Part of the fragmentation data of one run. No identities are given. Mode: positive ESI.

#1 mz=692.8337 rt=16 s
(96.9264 56)|(103.1223 46)|(134.0186 39)|(140.0737 62)|(176.0670 85)|(192.0109 44)|(200.0392 71)|(202.0698 46)|(226.0396 41)|(234.1277 40)|(300.8963 55)|(302.0114 45)|(336.0026 43)|(342.9966 53)|(350.1772 45)|(357.9951 41)|(367.0806 40)|(377.1337 50)|(448.2305 41)|(458.1914 48)|(465.1011 48)|(508.2092 42)|(568.2725 100)|(573.2209 45)|(575.2207 46)|(583.2811 52)|(603.2684 43)|(607.3964 41)|(632.2527 63)|(651.3019 56)|(653.2582 40)|(660.2251 53)|(671.2562 44)|(679.3068 83)|(690.2835 41)|(691.2926 66)

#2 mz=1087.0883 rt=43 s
(120.0820 7)|(166.0851 25)|(188.0674 7)|(236.0996 5)|(542.2358 5)|(617.2886 6)|(714.3638 4)|(922.0063 100)|(922.3777 4)|(923.0139 17)|(924.0132 11)

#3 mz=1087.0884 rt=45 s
(120.0855 6)|(146.0822 6)|(166.0874 11)|(167.0907 6)|(718.2632 6)|(872.0820 5)|(921.3335 8)|(922.0083 100)|(923.0140 25)|(924.0056 11)|(1070.2225 5)

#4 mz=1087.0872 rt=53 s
(120.0810 7)|(166.0857 14)|(478.1903 3)|(744.6603 3)|(922.0086 100)|(922.5861 3)|(923.0131 16)|(923.1263 2)|(924.0115 5)

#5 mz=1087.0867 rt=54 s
(96.8878 2)|(120.0815 6)|(146.0845 2)|(164.0914 2)|(166.0865 15)|(167.0873 3)|(880.6226 2)|(922.0089 100)|(923.0114 25)|(923.1383 2)|(924.0193 6)

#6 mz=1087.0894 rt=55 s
(120.0823 6)|(166.0859 11)|(188.0718 2)|(587.1809 3)|(593.4260 2)|(652.0772 3)|(681.9822 2)|(921.9130 2)|(922.0107 100)|(923.0098 26)|(924.0070 6)

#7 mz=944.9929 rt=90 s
(137.0711 49)|(189.9804 74)|(194.8390 45)|(237.1270 45)|(242.1801 51)|(250.0640 54)|(257.0915 52)|(349.1358 61)|(352.1660 79)|(456.0941 44)|(516.7805 45)|(523.2539 48)|(571.0637 54)|(593.2754 58)|(595.8930 59)|(604.7235 100)|(614.9837 46)|(615.2845 56)|(617.0708 62)|(626.3249 46)|(631.0751 55)|(648.1181 58)|(673.2678 54)|(680.1711 53)|(689.4883 74)|(707.2604 55)|(716.9205 48)|(729.0541 66)|(768.1525 51)|(774.0924 76)|(808.6057 58)|(822.0187 65)|(834.2151 88)|(852.9800 44)|(907.0931 47)|(944.9940 79)

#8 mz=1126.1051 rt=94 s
(144.0803 9)|(188.0679 34)|(189.0718 7)|(204.1377 12)|(204.8200 10)|(204.9935 12)|(205.0979 100)|(206.0993 11)|(207.1025 12)|(227.1237 14)|(249.0780 9)|(250.1301 9)|(400.1788 8)|(527.3729 13)|(532.2690 12)|(532.3287 10)|(548.1630 7)|(634.0652 9)|(673.8402 7)|(686.1101 9)|(741.0786 12)|(793.1352 10)|(801.3245 8)|(836.5366 9)|(842.9656 9)|(861.1863 9)|(870.4694 12)|(908.1714 8)|(913.1447 8)|(922.0046 12)|(922.0734 7)|(923.0213 9)|(923.9896 10)|(960.0722 11)|(1005.1480 11)|(1041.9391 7)

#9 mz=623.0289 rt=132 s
(102.0561 35)|(102.0922 31)|(184.0729 25)|(187.1386 34)|(197.1209 28)|(202.0807 24)|(209.0866 54)|(218.0925 30)|(243.0532 27)|(254.9189 25)|(302.9944 34)|(329.1600 24)|(340.0909 38)|(351.9532 27)|(369.0889 29)|(382.8527 25)|(386.4279 25)|(388.1375 43)|(393.9989 27)|(395.2863 27)|(397.0629 29)|(415.9941 38)|(420.0567 33)|(439.0117 25)|(445.0511 24)|(448.0127 29)|(477.9833 56)|(488.1703 26)|(489.1722 26)|(493.1417 25)|(507.3157 27)|(537.2565 32)|(540.0052 100)|(543.1104 34)|(575.7476 41)|(623.0379 50)

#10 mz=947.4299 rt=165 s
(181.1073 7)|(217.1260 7)|(244.1295 9)|(274.1075 7)|(292.9574 6)|(302.1023 6)|(331.1568 7)|(341.1878 8)|(369.1763 8)|(370.1395 7)|(429.2425 7)|(530.2990 7)|(543.2380 9)|(558.2703 7)|(571.1822 6)|(591.3350 7)|(603.2477 7)|(603.2926 16)|(604.2986 9)|(630.2685 9)|(677.3118 10)|(678.2745 7)|(695.2985 14)|(713.3126 21)|(714.2399 6)|(714.3023 10)|(719.0188 6)|(731.3153 39)|(731.3909 9)|(732.3236 20)|(733.3249 9)|(776.2616 8)|(885.3649 7)|(930.3923 6)|(943.9921 10)|(947.4274 100)

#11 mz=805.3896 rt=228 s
(129.1049 8)|(155.0883 6)|(183.1451 7)|(226.1187 13)|(229.1495 7)|(230.1141 9)|(244.1252 13)|(245.1175 8)|(274.0880 7)|(279.1114 7)|(298.1615 7)|(320.1580 12)|(323.1718 7)|(341.1811 9)|(342.1850 8)|(355.6964 6)|(360.1854 8)|(361.1952 8)|(428.2107 8)|(430.2003 7)|(430.2322 6)|(431.2289 10)|(488.2854 8)|(489.2331 9)|(490.2368 8)|(527.2823 100)|(527.9252 7)|(528.2823 26)|(529.2853 10)|(532.2824 7)|(558.2809 7)|(577.3246 7)|(602.2669 9)|(787.3992 7)|(803.3824 6)|(805.3885 21)

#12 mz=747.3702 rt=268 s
(86.0968 16)|(119.0492 14)|(140.0992 16)|(169.1418 13)|(181.1553 14)|(186.0863 23)|(189.0743 14)|(196.8920 15)|(211.1469 17)|(229.1540 19)|(230.1154 20)|(231.1677 21)|(233.1286 100)|(234.1294 39)|(234.1636 22)|(244.1279 17)|(249.1717 15)|(261.1233 74)|(262.1261 34)|(280.1966 14)|(310.2119 17)|(344.1814 19)|(360.1906 37)|(372.1963 25)|(376.1859 83)|(377.1889 53)|(377.7970 15)|(401.7067 14)|(422.6801 14)|(441.2438 30)|(441.2694 18)|(444.3117 15)|(469.2423 59)|(470.2409 18)|(633.2966 17)|(638.3715 14)

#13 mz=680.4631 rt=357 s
(136.0769 18)|(176.0654 30)|(202.1007 27)|(209.9990 18)|(218.1016 23)|(244.1084 20)|(248.1127 32)|(306.9489 20)|(342.1914 27)|(366.7896 20)|(374.8629 25)|(389.0196 23)|(408.9515 26)|(414.2793 18)|(417.9330 28)|(437.1773 49)|(455.2839 20)|(469.1954 20)|(469.8416 23)|(491.9334 24)|(493.0319 20)|(511.2552 26)|(512.2581 22)|(515.8954 22)|(556.0853 20)|(557.3377 22)|(565.1271 18)|(566.1522 20)|(569.8961 19)|(576.4926 28)|(590.6447 29)|(637.0424 25)|(657.9688 18)|(663.4414 21)|(678.7931 24)|(680.4634 100)

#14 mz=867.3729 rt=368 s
(233.1491 2)|(437.1869 11)|(453.1667 100)|(454.1696 28)|(455.1677 15)|(455.2303 2)|(455.2672 2)|(456.1709 4)

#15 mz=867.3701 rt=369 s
(437.1940 4)|(453.1676 100)|(453.2581 4)|(454.1701 25)|(455.1651 11)|(456.1666 3)

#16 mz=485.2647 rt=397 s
(104.0703 4)|(113.1128 4)|(128.1063 4)|(140.0712 5)|(145.9956 7)|(170.1078 5)|(175.0224 4)|(178.1342 5)|(194.9997 10)|(203.1109 3)|(233.0854 4)|(281.9104 4)|(284.1775 4)|(292.1893 4)|(297.1476 5)|(325.2712 22)|(328.7745 4)|(347.2595 4)|(353.0883 4)|(357.1679 4)|(375.8682 4)|(382.9503 4)|(391.0336 4)|(409.0159 4)|(426.0349 4)|(426.8929 4)|(427.2200 26)|(428.2165 5)|(437.2313 4)|(443.1870 4)|(445.2309 100)|(445.3133 5)|(446.2318 11)|(461.1996 23)|(462.4550 5)|(466.2762 4)

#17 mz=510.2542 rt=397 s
(64.0833 10)|(124.9379 15)|(140.0806 10)|(142.9473 9)|(146.0941 10)|(167.9817 21)|(176.0232 10)|(180.9631 8)|(192.9623 8)|(193.0811 10)|(195.9646 10)|(197.1211 8)|(202.1077 8)|(225.1239 8)|(232.1000 11)|(234.9952 13)|(245.1157 9)|(254.9541 8)|(276.0764 9)|(299.6957 9)|(303.6803 11)|(309.1680 8)|(312.3253 8)|(318.9474 9)|(345.8602 10)|(353.0210 8)|(363.2157 12)|(388.0517 8)|(420.2445 9)|(449.2029 100)|(449.2549 30)|(450.2056 28)|(452.1927 9)|(467.2114 14)|(475.2693 10)|(510.2543 39)

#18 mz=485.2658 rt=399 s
(137.1341 7)|(140.0759 6)|(149.1301 6)|(164.0159 6)|(195.0073 6)|(196.0035 6)|(207.8756 6)|(227.1238 6)|(237.9544 7)|(239.0904 5)|(243.1465 6)|(261.3099 5)|(276.1755 8)|(313.2852 5)|(325.2730 22)|(325.3156 7)|(325.3259 5)|(326.2706 6)|(346.9591 6)|(347.2505 5)|(352.0282 5)|(358.0137 6)|(365.2751 6)|(377.1527 5)|(383.0438 5)|(384.1612 6)|(419.0189 6)|(427.2172 17)|(427.2914 6)|(442.1794 5)|(444.8882 6)|(445.2310 100)|(445.2856 6)|(446.2304 11)|(461.1936 9)|(462.1943 8)

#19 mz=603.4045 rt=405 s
(131.0025 13)|(136.0792 8)|(175.7833 12)|(197.1323 9)|(199.0741 9)|(215.1640 8)|(226.8123 7)|(227.0609 11)|(235.9256 9)|(266.8793 7)|(272.9146 7)|(279.1568 6)|(287.0605 11)|(298.9562 8)|(309.1435 11)|(315.2058 7)|(329.2397 10)|(364.0648 8)|(374.2051 12)|(389.9494 8)|(403.1112 9)|(413.9678 6)|(420.9702 10)|(459.1313 7)|(471.1869 11)|(473.1178 8)|(483.6572 11)|(512.1636 14)|(525.1385 12)|(535.5811 11)|(549.0432 8)|(561.0515 6)|(561.3384 7)|(562.3754 8)|(597.7486 10)|(603.4090 100)

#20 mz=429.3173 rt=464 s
(107.0789 13)|(125.0934 9)|(125.9598 9)|(137.1340 10)|(183.0683 15)|(189.1265 17)|(193.1113 10)|(197.0485 11)|(199.9894 9)|(213.1391 12)|(217.1073 10)|(235.1109 10)|(243.1308 14)|(255.3128 15)|(299.1280 7)|(312.3018 12)|(313.1971 11)|(316.3820 6)|(324.2555 10)|(339.2191 6)|(347.1811 10)|(349.2845 13)|(355.2092 12)|(357.2541 9)|(360.8968 13)|(371.1616 10)|(427.3114 9)|(429.3168 100)

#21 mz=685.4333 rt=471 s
(120.9632 7)|(131.0684 9)|(176.0838 5)|(184.0703 7)|(198.9142 7)|(244.8760 6)|(264.1550 6)|(264.9601 7)|(273.2035 6)|(312.2549 8)|(320.1519 6)|(321.2020 9)|(340.0104 7)|(341.9122 5)|(415.1009 5)|(427.2172 5)|(439.7454 5)|(449.3815 6)|(469.3157 6)|(488.1837 7)|(495.2475 6)|(496.2575 5)|(496.2990 6)|(497.2693 6)|(499.2662 6)|(523.4768 5)|(535.0381 7)|(537.1462 8)|(547.4882 7)|(549.4853 7)|(553.3326 7)|(604.3716 5)|(609.5336 5)|(665.4872 7)|(683.0256 5)|(685.4316 100)

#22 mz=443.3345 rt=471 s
(86.0957 13)|(125.0756 10)|(129.0733 13)|(165.1405 5)|(176.0653 11)|(226.1391 10)|(245.1560 7)|(249.1281 6)|(265.9771 9)|(291.0315 7)|(291.8732 10)|(301.2979 6)|(306.9383 7)|(307.1995 12)|(324.2197 12)|(359.2370 10)|(368.3405 10)|(373.2172 6)|(405.2372 7)|(416.6536 7)|(441.2766 5)|(443.3312 100)

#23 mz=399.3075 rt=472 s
(186.9076 6)|(193.0892 9)|(212.0550 10)|(213.7897 8)|(239.1640 8)|(240.2505 7)|(285.1068 11)|(286.1450 6)|(296.2947 5)|(305.2097 11)|(310.9706 10)|(315.1280 7)|(322.3146 7)|(323.2289 7)|(334.2688 7)|(336.3546 9)|(339.2154 11)|(352.3675 7)|(383.2264 6)|(392.9777 6)|(397.3071 8)|(397.3563 5)|(399.3075 100)

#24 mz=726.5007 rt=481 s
(120.9697 12)|(123.0651 8)|(134.0186 9)|(142.9445 9)|(157.1218 10)|(164.0141 7)|(263.2417 10)|(280.1676 7)|(293.0362 8)|(311.2654 9)|(320.1913 7)|(321.1953 7)|(355.2808 9)|(365.2836 10)|(381.1786 9)|(383.2696 8)|(483.2073 8)|(522.3182 8)|(537.6030 10)|(553.3373 8)|(554.1700 8)|(585.4819 9)|(586.4805 9)|(642.9570 11)|(669.3741 8)|(672.0822 8)|(683.4473 9)|(684.0450 9)|(685.4362 100)|(685.5305 8)|(685.7255 7)|(686.4366 55)|(687.4377 21)|(687.5330 10)|(689.7188 13)|(721.4955 10)

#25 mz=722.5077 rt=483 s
(120.9650 12)|(164.0068 11)|(166.0181 12)|(176.0655 21)|(178.1273 10)|(191.1249 9)|(247.8686 10)|(255.9742 11)|(280.1376 11)|(315.1459 10)|(343.2552 12)|(355.1759 13)|(372.9680 15)|(389.3335 12)|(392.2534 13)|(409.1970 11)|(412.9171 10)|(415.2066 11)|(419.1533 9)|(444.2721 9)|(495.2625 18)|(545.2491 14)|(551.3423 13)|(563.5067 21)|(578.5306 11)|(580.5433 9)|(590.1764 11)|(608.3906 17)|(663.4589 13)|(663.5391 10)|(685.2466 16)|(685.4370 100)|(685.5269 9)|(686.4273 18)|(687.2098 11)|(720.3901 11)

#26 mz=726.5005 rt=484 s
(120.9668 12)|(133.0812 6)|(164.0066 16)|(189.0527 6)|(197.0737 6)|(225.1537 7)|(226.9560 5)|(285.0264 6)|(310.9777 6)|(337.0987 7)|(347.8965 5)|(348.1969 8)|(370.1016 6)|(373.0523 6)|(395.0022 8)|(396.2081 7)|(405.2094 7)|(413.6685 6)|(427.9285 6)|(446.9282 6)|(551.3307 9)|(563.5026 6)|(565.5052 6)|(577.2660 7)|(623.4033 6)|(634.4609 8)|(683.4936 6)|(685.4323 100)|(686.4381 37)|(686.5345 7)|(686.7926 7)|(687.2459 6)|(687.4376 7)|(688.4529 6)|(723.4062 8)|(726.4933 9)

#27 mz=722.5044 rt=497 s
(194.1157 4)|(215.1262 4)|(242.8429 5)|(290.9882 5)|(303.9507 5)|(313.2854 4)|(313.8134 5)|(333.2958 5)|(354.8800 5)|(358.7515 5)|(439.2041 4)|(444.7039 6)|(495.2644 10)|(496.2641 11)|(497.2921 5)|(497.4472 7)|(498.2234 5)|(516.6274 4)|(529.2285 5)|(551.3984 5)|(552.3279 5)|(553.3326 6)|(577.5321 9)|(579.5170 5)|(585.4965 6)|(585.5493 6)|(607.3901 11)|(633.2952 5)|(659.6275 6)|(663.4607 12)|(664.4509 5)|(673.1753 7)|(685.4340 100)|(685.5901 5)|(686.4317 14)|(720.3821 5)

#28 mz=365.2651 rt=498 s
(126.9659 64)|(165.9976 37)|(175.9653 52)|(198.0882 48)|(203.1819 49)|(254.2786 100)|(256.2968 49)|(284.1513 57)|(304.1414 49)|(324.3274 48)|(327.2194 36)|(349.3220 49)|(350.2701 30)|(363.2841 51)|(363.3182 33)

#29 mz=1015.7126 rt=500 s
(132.0375 12)|(349.2400 9)|(352.2482 9)|(352.3639 9)|(353.2631 10)|(353.2974 7)|(353.3348 8)|(353.8245 10)|(354.2621 8)|(357.1528 10)|(440.7967 7)|(454.7283 8)|(466.1859 8)|(477.9860 7)|(481.3297 7)|(539.9651 9)|(576.6022 10)|(577.5000 9)|(623.6912 9)|(625.2809 9)|(626.2755 8)|(647.4152 7)|(682.9272 11)|(685.4302 100)|(685.5216 9)|(685.5368 12)|(686.4452 60)|(687.4437 20)|(694.9805 7)|(733.5648 7)|(830.2584 10)|(917.3788 9)|(948.4965 7)|(974.9186 10)|(1012.0740 7)|(1013.6367 9)

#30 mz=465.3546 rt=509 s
(97.1031 8)|(124.0882 6)|(133.1035 10)|(136.0675 7)|(173.1286 7)|(182.9661 9)|(184.9462 9)|(185.1128 6)|(219.1243 7)|(229.0150 8)|(252.1525 9)|(252.2378 5)|(275.9639 7)|(299.3480 7)|(305.8491 8)|(311.2984 24)|(311.3387 7)|(328.3130 18)|(337.1206 10)|(353.2260 12)|(354.2395 7)|(368.3529 11)|(369.0619 4)|(369.3331 8)|(401.1695 7)|(403.2546 7)|(405.2932 10)|(406.3304 5)|(424.3212 6)|(428.3067 7)|(463.3127 10)|(465.3508 100)

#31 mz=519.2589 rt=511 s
(187.0925 7)|(192.0217 13)|(199.0515 7)|(212.1158 8)|(251.0509 7)|(261.2262 13)|(307.1159 9)|(308.1026 13)|(329.0699 11)|(333.1866 10)|(353.2685 13)|(363.1742 13)|(385.3463 12)|(407.1924 11)|(409.1863 12)|(416.1911 8)|(457.2752 8)|(459.3264 10)|(460.3325 10)|(465.3534 11)|(471.8514 7)|(493.0757 7)|(516.3061 9)|(516.3377 10)|(516.3829 12)|(517.3742 16)|(517.4501 9)|(519.2552 100)

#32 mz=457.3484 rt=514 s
(85.0843 8)|(101.0625 8)|(121.0620 7)|(129.0553 8)|(130.0781 5)|(156.0372 5)|(171.1439 10)|(173.1339 8)|(185.1237 6)|(189.1566 6)|(215.0269 8)|(242.2824 7)|(278.9343 7)|(313.2676 4)|(314.0457 6)|(324.0516 7)|(331.2157 5)|(340.1645 8)|(349.2401 7)|(363.2346 4)|(368.8292 5)|(404.4214 8)|(415.3968 5)|(419.3525 8)|(425.1859 7)|(455.3348 7)|(457.3460 100)

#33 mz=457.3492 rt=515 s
(95.0862 13)|(101.0565 12)|(107.0892 9)|(121.1036 12)|(134.0208 13)|(181.0888 11)|(189.1211 7)|(257.1076 12)|(268.8445 11)|(272.1532 9)|(283.2069 8)|(283.2672 12)|(296.2436 11)|(301.1739 9)|(303.1678 11)|(341.2286 9)|(343.2166 12)|(345.2763 8)|(357.2505 6)|(369.2150 6)|(380.3367 5)|(387.3080 6)|(414.2430 7)|(416.4266 7)|(457.3470 100)

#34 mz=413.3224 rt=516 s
(80.9512 10)|(97.0992 13)|(107.9673 7)|(115.0705 12)|(141.0894 10)|(153.0539 9)|(162.9077 10)|(210.0076 7)|(212.0782 11)|(214.1387 5)|(227.0847 8)|(258.0998 7)|(285.2646 8)|(295.1974 12)|(309.1399 8)|(331.2156 8)|(342.1729 8)|(352.3638 8)|(360.6514 8)|(371.1617 10)|(372.1619 7)|(373.1712 8)|(375.1900 6)|(411.1896 10)|(413.3238 100)

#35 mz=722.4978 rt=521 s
(164.0106 7)|(237.1698 7)|(239.2285 4)|(244.9817 5)|(294.2758 4)|(305.2861 5)|(346.8107 5)|(349.1358 5)|(367.2813 8)|(434.1977 5)|(441.3350 6)|(449.3056 5)|(458.9857 6)|(495.2612 21)|(496.2697 4)|(513.1219 5)|(520.2615 5)|(533.1360 5)|(537.4779 5)|(551.3362 13)|(552.3285 11)|(563.5164 4)|(585.5053 8)|(607.3882 10)|(608.3905 9)|(638.0157 5)|(663.4507 8)|(664.4708 6)|(683.0411 4)|(685.4355 100)|(686.4316 25)|(688.6481 6)|(688.9351 6)|(690.2349 5)|(696.0706 5)|(718.9978 5)

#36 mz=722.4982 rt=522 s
(81.0693 3)|(120.9658 4)|(164.9308 3)|(221.2275 3)|(224.1763 3)|(253.1542 3)|(273.1707 4)|(284.2683 3)|(327.9458 3)|(335.1890 4)|(364.9832 3)|(427.2436 3)|(443.2248 3)|(448.0298 3)|(458.2535 3)|(495.2723 4)|(496.2680 3)|(496.4407 3)|(530.8160 5)|(551.3246 6)|(552.3292 4)|(563.5118 3)|(578.5103 8)|(579.5344 3)|(585.4958 3)|(590.3738 3)|(607.3887 5)|(608.3978 8)|(663.4515 11)|(664.4562 3)|(685.4346 100)|(685.5476 4)|(686.4383 11)|(688.5752 3)|(692.7390 3)|(703.4600 5)

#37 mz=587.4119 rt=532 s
(87.0520 17)|(105.0744 14)|(110.1053 15)|(147.1097 12)|(159.9701 15)|(167.0825 15)|(170.0558 16)|(199.1272 15)|(214.1181 13)|(233.1276 16)|(235.1199 13)|(235.1484 12)|(239.2296 13)|(244.1298 22)|(250.1470 16)|(262.1455 17)|(263.1574 13)|(263.1993 14)|(277.9952 16)|(284.2715 17)|(303.1294 17)|(335.1948 14)|(340.1495 18)|(409.2567 14)|(416.2017 17)|(421.2545 31)|(441.2937 14)|(455.7034 17)|(470.3712 14)|(503.1155 18)|(525.3594 14)|(530.3391 32)|(553.2943 13)|(584.3752 17)|(585.3858 21)|(587.4097 100)

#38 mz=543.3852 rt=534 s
(86.1031 10)|(87.0446 13)|(148.1242 9)|(163.1488 7)|(197.0708 10)|(215.1288 11)|(216.9199 8)|(231.2043 7)|(240.1950 9)|(250.1866 7)|(262.2457 10)|(284.1140 12)|(284.2749 11)|(285.0732 8)|(287.0536 7)|(320.9099 10)|(371.1730 8)|(371.2419 7)|(372.2653 10)|(390.1533 7)|(399.3718 9)|(406.9757 9)|(427.2007 8)|(435.3956 9)|(456.8374 7)|(457.3431 7)|(471.8859 12)|(485.3766 7)|(524.5461 7)|(527.3636 7)|(527.9344 11)|(531.9570 8)|(535.8384 7)|(540.8436 10)|(541.3545 15)|(543.3865 100)

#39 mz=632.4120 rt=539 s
(99.1194 11)|(170.0897 9)|(201.9030 10)|(216.1332 9)|(234.1398 9)|(245.2340 10)|(248.1346 10)|(250.1680 8)|(301.2134 15)|(302.2133 13)|(307.9389 9)|(308.1622 9)|(312.1041 10)|(316.1949 10)|(357.1417 10)|(373.2867 9)|(460.2656 19)|(461.2738 23)|(486.2840 10)|(486.8716 12)|(495.2105 9)|(506.3139 10)|(520.2847 16)|(522.2863 9)|(528.3644 10)|(532.3840 10)|(549.3461 13)|(570.3633 9)|(572.3898 9)|(573.3852 14)|(592.5305 10)|(629.3806 14)|(629.4465 15)|(630.3954 17)|(630.4352 12)|(632.4122 100)

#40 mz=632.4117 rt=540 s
(72.0154 11)|(117.0903 12)|(118.9735 11)|(187.0682 14)|(189.1211 14)|(194.7698 11)|(200.1386 11)|(213.0754 12)|(244.1333 12)|(247.0867 11)|(251.1625 11)|(254.2532 12)|(262.1429 11)|(301.2124 40)|(314.2783 12)|(315.1752 11)|(326.3209 11)|(348.1414 17)|(365.0141 12)|(371.1236 11)|(377.0756 12)|(403.3069 12)|(460.2628 26)|(462.2729 12)|(467.2193 13)|(495.2238 13)|(505.4599 11)|(520.2828 11)|(521.3055 11)|(563.9417 11)|(572.3879 22)|(611.6857 12)|(617.5208 15)|(629.4133 12)|(630.3865 15)|(632.4154 100)

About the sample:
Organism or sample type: Pseudomonas aeruginosa
Acquired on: maXis
Preparation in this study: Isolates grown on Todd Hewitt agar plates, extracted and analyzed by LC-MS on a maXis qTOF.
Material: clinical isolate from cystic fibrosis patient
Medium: Todd Hewitt agar
Study: CF Strains Todd Hewitt Agar
